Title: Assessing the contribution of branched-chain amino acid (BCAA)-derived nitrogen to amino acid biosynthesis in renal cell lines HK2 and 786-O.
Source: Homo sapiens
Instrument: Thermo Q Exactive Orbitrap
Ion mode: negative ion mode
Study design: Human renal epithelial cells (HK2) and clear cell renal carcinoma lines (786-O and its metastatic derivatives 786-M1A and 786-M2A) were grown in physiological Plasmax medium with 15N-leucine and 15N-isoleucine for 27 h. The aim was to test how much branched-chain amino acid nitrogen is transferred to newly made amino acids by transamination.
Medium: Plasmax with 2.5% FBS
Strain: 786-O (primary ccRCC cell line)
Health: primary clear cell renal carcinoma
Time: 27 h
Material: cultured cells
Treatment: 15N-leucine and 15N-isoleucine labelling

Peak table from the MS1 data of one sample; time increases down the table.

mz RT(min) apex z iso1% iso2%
94.977 9.61 6.4e4 - - -
242.043 9.61 6.3e4 - - -
199.133 9.61 6.2e4 - - -
79.526 9.61 5.7e4 - - -
222.097 9.61 5.4e4 - - -
84.009 9.63 4.8e5 - - -
331.113 9.63 4.7e5 1 21 -
230.019 9.63 4.2e5 - - -
428.108 9.63 3.6e5 1 13 -
193.034 9.63 2.9e5 - - -
213.016 9.63 1.9e5 - - -
316.116 9.63 1.8e5 - - -
219.003 9.63 1.8e5 - - -
282.091 9.63 1.4e5 - - -
258.037 9.63 1.2e5 - - -
143.915 9.63 9.9e4 - - -
666.248 9.63 8.5e4 - - -
167.011 9.63 7.7e4 - - -
228.063 9.63 6.8e4 - - -
347.102 9.63 5.5e4 - - -
129.092 9.65 4.7e5 - - -
340.077 9.65 2.6e5 - - -
402.077 9.65 1.5e5 - - -
254.988 9.65 1.5e5 - - -
262.144 9.65 1.2e5 - - -
78.958 9.65 1.1e5 - - -
299.100 9.65 1.0e5 - - -
244.170 9.65 8.8e4 - - -
236.977 9.65 8.7e4 - - -
493.128 9.65 5.5e4 - - -
261.063 9.67 2.8e5 - - -
288.075 9.67 2.1e5 - - -
365.114 9.67 1.2e5 - - -
94.993 9.67 1.1e5 - - -
354.071 9.67 6.8e4 - - -
303.104 9.67 5.6e4 - - -
281.977 9.69 6.6e5 - - -
253.958 9.69 1.1e5 - - -
138.019 9.71 6.9e5 - - -
285.063 9.71 3.4e5 - - -
187.060 9.71 9.8e4 - - -
282.976 9.71 7.8e4 - - -
142.050 9.71 7.1e4 - - -
217.057 9.71 5.5e4 - - -
383.069 9.73 2.6e5 - - -
219.186 9.73 8.8e4 - - -
214.970 9.73 8.5e4 - - -
420.117 9.73 8.5e4 - - -
255.008 9.73 8.3e4 - - -
283.973 9.73 7.7e4 - - -
110.024 9.73 7.5e4 - - -
93.019 9.73 6.3e4 - - -
239.013 9.73 6.0e4 - - -
173.045 9.75 1.8e5 - - -
359.954 9.75 1.4e5 - - -
170.082 9.75 1.3e5 - - -
154.080 9.75 1.3e5 - - -
232.980 9.75 5.7e4 - - -
94.989 9.75 5.3e4 - - -
173.957 9.77 6.5e5 - - -
406.003 9.77 7.0e4 - - -
446.041 9.77 6.8e4 - - -
95.980 9.79 4.7e5 - - -
239.039 9.79 3.6e5 - - -
76.970 9.79 3.5e5 - - -
384.069 9.79 8.9e4 - - -
157.050 9.79 8.6e4 - - -
172.949 9.79 5.3e4 - - -
154.087 9.81 1.3e5 - - -
374.093 9.81 9.2e4 - - -
210.931 9.81 7.6e4 - - -
164.035 9.83 3.0e5 - - -
219.163 9.83 8.1e4 - - -
208.984 9.86 1.5e5 - - -
94.977 9.86 6.3e4 - - -
170.996 9.88 6.2e5 - - -
334.895 9.88 8.8e4 - - -
80.916 9.90 2.0e5 - - -
170.045 9.90 5.6e4 - - -
262.906 9.90 5.2e4 - - -
294.903 9.92 9.4e4 - - -
400.866 9.92 5.7e4 - - -
144.975 9.94 3.1e5 - - -
203.833 9.94 2.2e5 - - -
142.917 9.94 1.2e5 - - -
183.081 9.94 8.4e4 - - -
129.092 9.96 4.8e5 - - -
298.112 9.96 6.0e4 - - -
145.054 9.98 1.4e5 - - -
302.072 9.98 1.1e5 - - -
457.166 9.98 6.9e4 - - -
96.960 9.98 6.6e4 - - -
322.112 10.02 3.2e5 1 13 -
385.145 10.02 2.9e5 1 16 -
313.000 10.02 1.4e5 - - -
154.087 10.02 1.2e5 - - -
239.076 10.02 1.2e5 - - -
292.057 10.02 9.5e4 - - -
175.060 10.02 9.1e4 - - -
397.068 10.02 8.7e4 - - -
145.066 10.05 2.3e5 - - -
325.124 10.05 1.3e5 - - -
91.040 10.05 7.5e4 - - -
109.040 10.05 5.9e4 - - -
219.141 10.05 5.9e4 - - -
94.971 10.05 5.9e4 - - -
145.072 10.05 5.3e4 - - -
113.035 10.07 3.4e5 - - -
397.003 10.07 3.1e5 1 17 -
146.058 10.07 2.5e5 - - -
125.035 10.07 1.7e5 - - -
357.076 10.07 1.3e5 - - -
403.554 10.07 1.3e5 2 66 -
321.022 10.07 1.2e5 - - -
169.065 10.07 9.2e4 - - -
463.040 10.07 7.7e4 - - -
481.163 10.07 6.6e4 - - -
166.022 10.07 6.6e4 - - -
503.144 10.07 6.2e4 - - -
320.025 10.09 2.1e5 1 20 -
229.043 10.09 1.8e5 - - -
291.130 10.09 1.5e5 - - -
335.094 10.09 1.5e5 - - -
101.072 10.09 1.4e5 - - -
219.163 10.09 8.7e4 - - -
418.963 10.09 5.3e4 - - -
230.038 10.11 7.3e5 1 7 -
125.900 10.11 5.2e5 - - -
207.035 10.11 2.6e5 - - -
201.019 10.11 1.1e5 - - -
107.025 10.11 9.7e4 - - -
219.185 10.11 8.4e4 - - -
378.993 10.11 7.8e4 - - -
206.046 10.11 5.5e4 - - -
299.096 10.13 5.8e5 1 8 -
305.010 10.13 2.9e5 - - -
273.007 10.13 1.8e5 - - -
215.837 10.13 1.0e5 - - -
382.988 10.13 6.0e4 - - -
113.035 10.15 4.6e5 - - -
114.019 10.15 3.0e5 - - -
121.065 10.15 6.3e4 - - -
95.025 10.15 6.0e4 - - -
308.097 10.15 5.9e4 - - -
132.043 10.17 3.6e5 - - -
168.042 10.17 1.9e5 - - -
285.081 10.17 6.7e4 - - -
95.980 10.19 5.0e5 - - -
487.177 10.19 4.2e5 1 18 -
107.934 10.19 3.5e5 - - -
76.970 10.19 3.2e5 - - -
378.971 10.19 1.1e5 - - -
196.866 10.21 2.3e5 - - -
249.054 10.21 1.6e5 - - -
216.023 10.21 1.6e5 - - -
153.027 10.21 1.2e5 - - -
473.161 10.21 1.1e5 - - -
219.185 10.21 8.3e4 - - -
365.134 10.21 7.5e4 - - -
94.983 10.21 6.1e4 - - -
219.209 10.21 5.4e4 - - -
496.177 10.21 5.3e4 - - -
126.905 10.23 2.7e5 - - -
273.882 10.23 1.1e5 - - -
140.978 10.23 7.0e4 - - -
208.934 10.25 3.2e5 - - -
377.084 10.25 1.4e5 - - -
286.911 10.25 1.1e5 - - -
405.107 10.25 8.1e4 - - -
228.931 10.27 2.7e5 - - -
156.943 10.27 1.6e5 - - -
78.919 10.27 1.5e5 - - -
94.993 10.27 1.0e5 - - -
136.863 10.27 8.0e4 - - -
421.034 10.27 6.4e4 - - -
363.090 10.27 5.9e4 - - -
268.923 10.27 5.4e4 - - -
146.965 10.30 3.6e5 - - -
206.949 10.30 7.1e4 - - -
400.867 10.30 6.5e4 - - -
312.913 10.30 6.0e4 - - -
162.959 10.32 2.0e5 - - -
155.946 10.32 1.7e5 1 13 -
294.903 10.32 1.2e5 - - -
180.812 10.32 9.6e4 - - -
207.829 10.32 9.5e4 - - -
196.902 10.32 8.6e4 - - -
222.764 10.32 8.5e4 - - -
423.032 10.32 6.7e4 - - -
224.762 10.32 5.7e4 - - -
173.957 10.34 7.7e5 1 16 -
105.936 10.34 7.5e5 - - -
103.999 10.34 5.0e5 - - -
205.832 10.34 2.3e5 - - -
234.921 10.34 2.0e5 - - -
292.891 10.34 1.5e5 - - -
334.895 10.34 1.4e5 - - -
140.919 10.34 1.2e5 - - -
117.928 10.34 1.1e5 - - -
188.939 10.34 1.1e5 - - -
171.847 10.34 1.1e5 - - -
192.911 10.34 1.0e5 - - -
219.186 10.34 8.2e4 - - -
330.861 10.34 8.1e4 - - -
350.859 10.34 7.9e4 - - -
222.914 10.34 7.8e4 - - -
198.864 10.34 6.7e4 - - -
258.920 10.34 5.7e4 - - -
94.971 10.34 5.4e4 - - -
90.971 10.36 7.5e5 - - -
272.882 10.36 4.4e5 - - -
313.930 10.36 3.5e5 - - -
195.905 10.36 3.0e5 - - -
310.901 10.36 2.6e5 1 25 -
370.868 10.36 6.6e4 - - -
262.906 10.36 6.4e4 - - -
177.040 10.36 5.3e4 - - -
404.103 10.38 4.5e5 - - -
233.923 10.38 2.6e5 - - -
254.881 10.38 1.7e5 - - -
372.021 10.38 1.6e5 - - -
94.993 10.38 1.3e5 - - -
664.116 10.38 1.2e5 1 43 -
456.004 10.38 7.4e4 - - -
94.977 10.38 6.7e4 - - -
391.907 10.38 5.7e4 - - -
412.987 10.38 5.3e4 - - -
152.534 10.40 7.2e5 - - -
235.953 10.40 4.6e5 - - -
278.000 10.40 3.7e5 - - -
99.045 10.40 3.2e5 - - -
350.039 10.40 3.1e5 - - -
328.026 10.40 1.2e5 - - -
166.957 10.40 1.0e5 - - -
332.858 10.40 8.2e4 - - -
335.010 10.40 7.0e4 - - -
314.929 10.40 6.1e4 - - -
147.029 10.42 4.0e5 - - -
76.970 10.42 2.9e5 - - -
252.883 10.42 2.0e5 - - -
411.089 10.42 1.6e5 - - -
265.018 10.42 9.3e4 - - -
351.036 10.42 9.0e4 - - -
215.092 10.42 8.7e4 - - -
321.129 10.42 5.8e4 - - -
84.009 10.44 5.7e5 - - -
76.521 10.44 3.1e5 - - -
173.045 10.44 1.9e5 - - -
488.160 10.44 1.2e5 - - -
184.061 10.44 9.9e4 - - -
149.060 10.44 9.6e4 - - -
244.118 10.44 9.2e4 - - -
398.985 10.44 9.0e4 - - -
347.052 10.44 8.3e4 - - -
191.055 10.44 6.1e4 - - -
145.050 10.46 3.6e5 - - -
679.104 10.46 1.8e5 - - -
140.071 10.46 1.6e5 - - -
254.078 10.46 1.5e5 - - -
520.071 10.46 8.6e4 - - -
129.540 10.46 8.1e4 - - -
331.071 10.46 7.4e4 - - -
130.095 10.46 6.9e4 - - -
657.123 10.48 3.7e5 - - -
129.038 10.48 3.3e5 - - -
346.055 10.48 2.7e5 - - -
680.102 10.48 1.6e5 - - -
387.999 10.48 1.5e5 - - -
344.023 10.48 1.3e5 - - -
175.024 10.48 1.0e5 - - -
215.055 10.48 7.7e4 - - -
146.061 10.50 4.3e5 - - -
305.044 10.50 3.7e5 - - -
273.085 10.50 3.6e5 - - -
406.000 10.50 3.2e5 - - -
288.065 10.50 2.6e5 - - -
366.989 10.50 1.6e5 - - -
177.033 10.50 1.6e5 - - -
386.002 10.50 1.4e5 - - -
116.934 10.50 1.4e5 - - -
329.054 10.52 7.6e5 1 19 -
635.141 10.52 6.8e5 - - -
153.032 10.52 6.0e5 2 27 -
636.139 10.52 4.5e5 1 48 -
76.521 10.52 4.4e5 - - -
221.117 10.52 3.2e5 - - -
658.122 10.52 2.6e5 1 53 -
321.087 10.52 2.5e5 - - -
114.936 10.52 2.0e5 - - -
406.999 10.52 1.6e5 - - -
228.098 10.52 1.5e5 - - -
239.059 10.52 1.4e5 - - -
76.770 10.52 1.2e5 - - -
289.062 10.52 1.1e5 - - -
87.055 10.52 6.6e4 - - -
125.900 10.55 5.9e5 - - -
304.060 10.55 2.6e5 - - -
145.995 10.55 1.7e5 - - -
147.062 10.55 1.6e5 - - -
177.091 10.55 1.5e5 - - -
257.077 10.55 7.1e4 - - -
475.110 10.57 6.2e5 - - -
306.127 10.57 4.1e5 - - -
498.090 10.57 3.3e5 - - -
294.095 10.57 2.3e5 - - -
232.058 10.57 1.5e5 - - -
262.086 10.57 1.4e5 - - -
260.088 10.57 1.3e5 - - -
170.045 10.57 7.4e4 - - -
336.898 10.57 6.1e4 - - -
202.003 10.59 6.2e5 - - -
497.092 10.59 4.2e5 - - -
476.107 10.59 3.4e5 1 44 -
208.019 10.59 2.9e5 - - -
234.978 10.59 2.8e5 - - -
128.050 10.59 7.6e4 - - -
84.009 10.61 6.0e5 - - -
331.045 10.61 2.9e5 - - -
357.133 10.61 2.3e5 - - -
186.025 10.61 2.0e5 - - -
223.028 10.61 1.7e5 - - -
519.073 10.61 1.4e5 - - -
160.007 10.61 7.9e4 - - -
244.022 10.61 6.5e4 - - -
231.061 10.63 5.2e5 - - -
194.868 10.63 3.1e5 - - -
317.074 10.63 2.1e5 - - -
203.000 10.63 1.7e5 - - -
236.976 10.63 1.6e5 - - -
111.008 10.63 1.4e5 - - -
147.036 10.65 6.5e5 - - -
293.098 10.65 4.3e5 - - -
147.060 10.65 3.6e5 - - -
146.032 10.65 3.6e5 - - -
147.023 10.65 3.5e5 - - -
146.093 10.65 2.7e5 - - -
338.058 10.65 2.6e5 - - -
184.001 10.65 1.6e5 - - -
149.049 10.65 1.5e5 - - -
100.040 10.65 1.5e5 - - -
379.976 10.65 1.4e5 - - -
147.063 10.65 1.3e5 - - -
332.042 10.65 1.2e5 - - -
190.056 10.65 5.9e4 - - -
337.062 10.67 5.9e5 - - -
204.050 10.67 3.0e5 - - -
267.071 10.67 2.9e5 - - -
135.045 10.67 2.8e5 - - -
147.025 10.67 2.4e5 - - -
261.149 10.67 5.5e4 - - -
245.970 10.69 6.4e5 - - -
226.038 10.69 3.8e5 - - -
359.044 10.69 1.9e5 - - -
246.967 10.69 1.9e5 - - -
219.170 10.69 1.8e5 - - -
215.960 10.69 1.8e5 - - -
506.096 10.69 1.3e5 - - -
384.079 10.69 1.2e5 - - -
507.093 10.69 1.2e5 - - -
250.092 10.69 9.9e4 - - -
146.065 10.71 6.1e5 - - -
261.072 10.71 4.4e5 - - -
183.970 10.71 2.6e5 - - -
521.130 10.71 2.3e5 1 37 -
201.981 10.71 2.0e5 - - -
361.101 10.71 2.0e5 - - -
243.061 10.71 1.7e5 - - -
146.014 10.71 1.2e5 - - -
574.099 10.71 1.1e5 - - -
125.097 10.71 1.0e5 - - -
191.055 10.71 9.5e4 - - -
103.999 10.74 6.2e5 - - -
125.900 10.74 6.2e5 - - -
383.083 10.74 3.9e5 - - -
189.040 10.74 1.6e5 - - -
209.012 10.74 1.2e5 - - -
185.081 10.74 1.2e5 - - -
562.034 10.74 1.1e5 - - -
146.078 10.74 1.0e5 - - -
244.118 10.74 9.1e4 - - -
124.007 10.76 6.1e5 - - -
98.967 10.76 3.4e5 - - -
183.082 10.76 2.9e5 - - -
80.965 10.76 2.6e5 - - -
471.104 10.76 2.5e5 - - -
684.082 10.76 2.4e5 1 41 -
146.070 10.76 1.2e5 - - -
225.795 10.76 9.4e4 - - -
360.041 10.76 9.2e4 - - -
302.098 10.76 8.3e4 - - -
184.061 10.76 7.3e4 - - -
528.078 10.76 7.1e4 - - -
565.095 10.76 6.8e4 - - -
209.016 10.76 6.7e4 - - -
147.029 10.78 6.6e5 - - -
129.092 10.78 4.9e5 - - -
236.030 10.78 4.4e5 - - -
321.007 10.78 2.9e5 1 33 -
92.021 10.78 1.0e5 - - -
175.060 10.78 1.0e5 - - -
